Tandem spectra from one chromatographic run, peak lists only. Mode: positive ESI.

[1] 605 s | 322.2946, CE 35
(130.104 m/z, 58); (148.935 m/z, 39); (159.155 m/z, 36); (258.999 m/z, 36); (268.149 m/z, 999); (274.943 m/z, 161); (275.865 m/z, 399); (277.063 m/z, 161); (278.120 m/z, 41); (280.020 m/z, 381); (280.999 m/z, 379); (282.044 m/z, 260); (287.143 m/z, 41); (293.300 m/z, 99); (303.047 m/z, 154); (303.983 m/z, 197); (305.023 m/z, 164); (306.053 m/z, 140)

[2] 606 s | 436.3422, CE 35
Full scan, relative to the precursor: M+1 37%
(390.980 m/z, 999); (391.963 m/z, 234)

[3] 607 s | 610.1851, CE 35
(221.061 m/z, 55); (251.043 m/z, 45); (267.063 m/z, 257); (268.133 m/z, 51); (281.118 m/z, 106); (282.210 m/z, 28); (284.890 m/z, 46); (355.034 m/z, 999); (356.100 m/z, 250); (370.981 m/z, 33); (371.939 m/z, 29); (415.081 m/z, 38); (562.868 m/z, 25); (563.875 m/z, 24); (576.893 m/z, 23)

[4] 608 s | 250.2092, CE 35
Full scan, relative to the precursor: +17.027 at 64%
(101.083 m/z, 61); (115.001 m/z, 323); (116.061 m/z, 29); (117.108 m/z, 108); (133.006 m/z, 26); (172.986 m/z, 999); (174.022 m/z, 137); (175.039 m/z, 70); (230.959 m/z, 54)

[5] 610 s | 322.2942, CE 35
(148.980 m/z, 55); (212.053 m/z, 71); (248.988 m/z, 62); (268.227 m/z, 999); (275.233 m/z, 279); (275.907 m/z, 610); (276.976 m/z, 244); (277.771 m/z, 87); (279.902 m/z, 382); (280.908 m/z, 326); (282.004 m/z, 247); (293.808 m/z, 116); (297.748 m/z, 58); (299.864 m/z, 50); (302.986 m/z, 165); (303.930 m/z, 160); (304.906 m/z, 246); (305.970 m/z, 266)

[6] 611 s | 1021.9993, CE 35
(566.369 m/z, 31); (665.985 m/z, 63); (666.943 m/z, 71); (677.979 m/z, 109); (678.940 m/z, 50); (757.938 m/z, 37); (769.985 m/z, 29); (777.961 m/z, 332); (779.001 m/z, 121); (790.033 m/z, 205); (791.074 m/z, 57); (870.063 m/z, 48); (889.989 m/z, 999); (890.986 m/z, 167); (892.073 m/z, 29)

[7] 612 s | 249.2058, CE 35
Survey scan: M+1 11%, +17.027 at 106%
(100.988 m/z, 62); (114.950 m/z, 356); (115.989 m/z, 31); (117.063 m/z, 143); (132.933 m/z, 24); (172.993 m/z, 999); (174.042 m/z, 122); (175.049 m/z, 64); (231.034 m/z, 46)

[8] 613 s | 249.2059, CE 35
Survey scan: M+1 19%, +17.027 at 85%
(100.965 m/z, 52); (114.958 m/z, 348); (116.045 m/z, 21); (116.954 m/z, 152); (173.022 m/z, 999); (174.038 m/z, 116); (175.048 m/z, 79); (205.039 m/z, 21); (230.992 m/z, 56)

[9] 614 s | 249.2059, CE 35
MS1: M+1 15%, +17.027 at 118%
(101.030 m/z, 68); (114.956 m/z, 313); (173.000 m/z, 999); (174.037 m/z, 105); (174.966 m/z, 72); (209.002 m/z, 20); (230.937 m/z, 59)

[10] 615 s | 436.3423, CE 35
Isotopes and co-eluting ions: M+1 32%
(390.975 m/z, 999); (392.004 m/z, 249)

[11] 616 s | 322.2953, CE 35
(190.972 m/z, 76); (221.035 m/z, 60); (249.189 m/z, 86); (251.277 m/z, 57); (265.037 m/z, 60); (268.176 m/z, 999); (274.947 m/z, 325); (275.814 m/z, 551); (276.807 m/z, 391); (278.122 m/z, 71); (279.319 m/z, 110); (279.979 m/z, 467); (280.804 m/z, 408); (282.008 m/z, 237); (303.091 m/z, 261); (304.036 m/z, 306); (305.070 m/z, 224); (305.990 m/z, 121)

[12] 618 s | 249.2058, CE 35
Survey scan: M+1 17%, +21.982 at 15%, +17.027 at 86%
(101.079 m/z, 74); (114.970 m/z, 357); (116.034 m/z, 30); (117.057 m/z, 133); (132.938 m/z, 20); (172.974 m/z, 999); (174.024 m/z, 105); (175.017 m/z, 80); (230.972 m/z, 58)

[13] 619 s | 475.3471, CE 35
(317.229 m/z, 993); (330.932 m/z, 248); (356.018 m/z, 225); (428.169 m/z, 999); (429.176 m/z, 840); (429.959 m/z, 644); (431.884 m/z, 211); (432.798 m/z, 377); (433.850 m/z, 906); (435.020 m/z, 431); (444.308 m/z, 240); (447.940 m/z, 299); (450.873 m/z, 413); (454.096 m/z, 318); (454.832 m/z, 457); (455.812 m/z, 865); (456.867 m/z, 393); (457.919 m/z, 573)

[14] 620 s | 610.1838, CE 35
(221.164 m/z, 86); (251.105 m/z, 24); (266.988 m/z, 272); (267.969 m/z, 71); (281.078 m/z, 102); (282.186 m/z, 28); (284.813 m/z, 48); (298.829 m/z, 20); (355.022 m/z, 999); (356.084 m/z, 286); (370.938 m/z, 86); (415.113 m/z, 30); (489.141 m/z, 27); (564.931 m/z, 21); (576.911 m/z, 23); (592.583 m/z, 22)

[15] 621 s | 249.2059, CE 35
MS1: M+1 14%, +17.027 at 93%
(100.964 m/z, 50); (114.974 m/z, 337); (115.975 m/z, 28); (116.968 m/z, 132); (172.957 m/z, 999); (174.016 m/z, 105); (175.013 m/z, 79); (230.998 m/z, 41)

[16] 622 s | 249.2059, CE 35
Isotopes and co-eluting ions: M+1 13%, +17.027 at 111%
(101.056 m/z, 63); (114.954 m/z, 356); (116.061 m/z, 28); (117.040 m/z, 118); (173.003 m/z, 999); (174.048 m/z, 98); (175.011 m/z, 77); (230.968 m/z, 63)

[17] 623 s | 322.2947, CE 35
(149.119 m/z, 72); (191.150 m/z, 58); (227.043 m/z, 64); (249.226 m/z, 67); (265.024 m/z, 71); (268.212 m/z, 999); (274.907 m/z, 92); (275.902 m/z, 530); (276.880 m/z, 213); (279.081 m/z, 103); (279.910 m/z, 379); (280.898 m/z, 313); (281.968 m/z, 273); (295.171 m/z, 43); (302.760 m/z, 231); (303.669 m/z, 105); (304.974 m/z, 239); (305.937 m/z, 243)

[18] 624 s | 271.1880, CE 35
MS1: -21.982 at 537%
(126.871 m/z, 67); (147.162 m/z, 59); (197.077 m/z, 74); (225.133 m/z, 400); (226.162 m/z, 128); (227.249 m/z, 78); (229.050 m/z, 489); (229.905 m/z, 339); (230.995 m/z, 999); (235.285 m/z, 55); (246.991 m/z, 80); (247.920 m/z, 125); (248.829 m/z, 129); (251.781 m/z, 111); (253.114 m/z, 910); (254.056 m/z, 266); (255.054 m/z, 108); (257.152 m/z, 65)

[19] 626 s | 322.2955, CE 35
(212.200 m/z, 53); (248.934 m/z, 74); (266.048 m/z, 62); (268.202 m/z, 999); (269.217 m/z, 48); (274.924 m/z, 185); (275.861 m/z, 513); (276.911 m/z, 241); (279.134 m/z, 75); (279.922 m/z, 414); (280.918 m/z, 439); (281.864 m/z, 377); (293.933 m/z, 64); (299.896 m/z, 53); (302.943 m/z, 171); (303.873 m/z, 335); (304.947 m/z, 111); (305.973 m/z, 238)

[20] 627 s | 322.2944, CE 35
(212.140 m/z, 65); (247.146 m/z, 58); (249.135 m/z, 67); (268.222 m/z, 999); (277.048 m/z, 198); (279.195 m/z, 65); (279.962 m/z, 406); (280.929 m/z, 435); (281.856 m/z, 236); (287.337 m/z, 96); (293.785 m/z, 104); (294.983 m/z, 57); (297.681 m/z, 108); (299.101 m/z, 57); (302.999 m/z, 145); (303.914 m/z, 183); (305.057 m/z, 260); (306.020 m/z, 143)

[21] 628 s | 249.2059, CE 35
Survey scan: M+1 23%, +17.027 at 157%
(100.964 m/z, 55); (114.951 m/z, 354); (116.014 m/z, 41); (117.048 m/z, 125); (132.972 m/z, 24); (173.036 m/z, 999); (174.135 m/z, 127); (175.050 m/z, 76); (230.979 m/z, 48)

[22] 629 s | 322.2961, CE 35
(149.174 m/z, 92); (248.898 m/z, 94); (268.304 m/z, 999); (269.306 m/z, 56); (274.943 m/z, 312); (275.823 m/z, 396); (276.973 m/z, 171); (279.207 m/z, 125); (279.861 m/z, 387); (280.911 m/z, 442); (281.853 m/z, 234); (293.775 m/z, 98); (297.869 m/z, 72); (302.870 m/z, 91); (304.045 m/z, 141); (305.031 m/z, 176); (306.071 m/z, 123); (312.925 m/z, 65)

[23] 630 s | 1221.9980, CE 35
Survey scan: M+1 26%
(666.003 m/z, 31); (765.910 m/z, 52); (778.087 m/z, 84); (857.752 m/z, 42); (866.103 m/z, 39); (877.950 m/z, 152); (878.993 m/z, 80); (879.883 m/z, 25); (890.051 m/z, 138); (957.957 m/z, 31); (977.947 m/z, 214); (978.963 m/z, 96); (989.947 m/z, 563); (990.960 m/z, 89); (1069.923 m/z, 61); (1089.860 m/z, 999); (1090.973 m/z, 193); (1092.020 m/z, 22)

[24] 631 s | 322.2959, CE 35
(248.777 m/z, 72); (258.306 m/z, 58); (268.212 m/z, 999); (274.926 m/z, 152); (275.839 m/z, 407); (276.948 m/z, 256); (279.194 m/z, 101); (279.974 m/z, 388); (280.905 m/z, 233); (281.823 m/z, 193); (293.867 m/z, 114); (297.757 m/z, 105); (301.277 m/z, 46); (303.178 m/z, 176); (304.061 m/z, 178); (304.920 m/z, 239); (306.003 m/z, 138); (307.965 m/z, 47)

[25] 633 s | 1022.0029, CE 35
(555.047 m/z, 23); (566.172 m/z, 30); (566.980 m/z, 21); (645.897 m/z, 21); (665.864 m/z, 46); (666.886 m/z, 41); (678.027 m/z, 73); (758.040 m/z, 47); (777.935 m/z, 177); (779.064 m/z, 80); (780.289 m/z, 23); (790.031 m/z, 241); (870.054 m/z, 26); (889.972 m/z, 999); (891.076 m/z, 132)

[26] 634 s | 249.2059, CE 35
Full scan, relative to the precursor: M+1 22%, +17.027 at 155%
(101.053 m/z, 68); (115.000 m/z, 362); (117.012 m/z, 141); (172.976 m/z, 999); (174.036 m/z, 120); (174.948 m/z, 65); (191.088 m/z, 20); (230.924 m/z, 46)

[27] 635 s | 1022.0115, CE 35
(453.965 m/z, 21); (554.207 m/z, 21); (566.129 m/z, 49); (665.992 m/z, 65); (667.096 m/z, 29); (677.990 m/z, 110); (679.148 m/z, 28); (758.141 m/z, 37); (759.292 m/z, 24); (777.986 m/z, 368); (779.046 m/z, 164); (790.080 m/z, 261); (790.998 m/z, 28); (869.954 m/z, 43); (890.004 m/z, 999); (890.985 m/z, 237); (892.024 m/z, 34)

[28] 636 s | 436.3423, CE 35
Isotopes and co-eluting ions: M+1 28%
(390.973 m/z, 999); (392.034 m/z, 209)

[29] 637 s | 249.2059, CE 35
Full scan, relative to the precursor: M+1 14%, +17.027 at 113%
(101.001 m/z, 60); (114.954 m/z, 286); (116.098 m/z, 35); (116.978 m/z, 115); (133.044 m/z, 20); (173.034 m/z, 999); (174.130 m/z, 122); (175.095 m/z, 65); (230.967 m/z, 50)

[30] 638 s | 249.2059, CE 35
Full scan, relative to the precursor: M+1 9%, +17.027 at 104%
(101.013 m/z, 57); (115.028 m/z, 329); (116.133 m/z, 38); (117.010 m/z, 126); (172.991 m/z, 999); (174.003 m/z, 104); (174.970 m/z, 77); (230.935 m/z, 42)

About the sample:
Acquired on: LTQ-FT (Thermo Fisher Scientific)
This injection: blank or medium control
Data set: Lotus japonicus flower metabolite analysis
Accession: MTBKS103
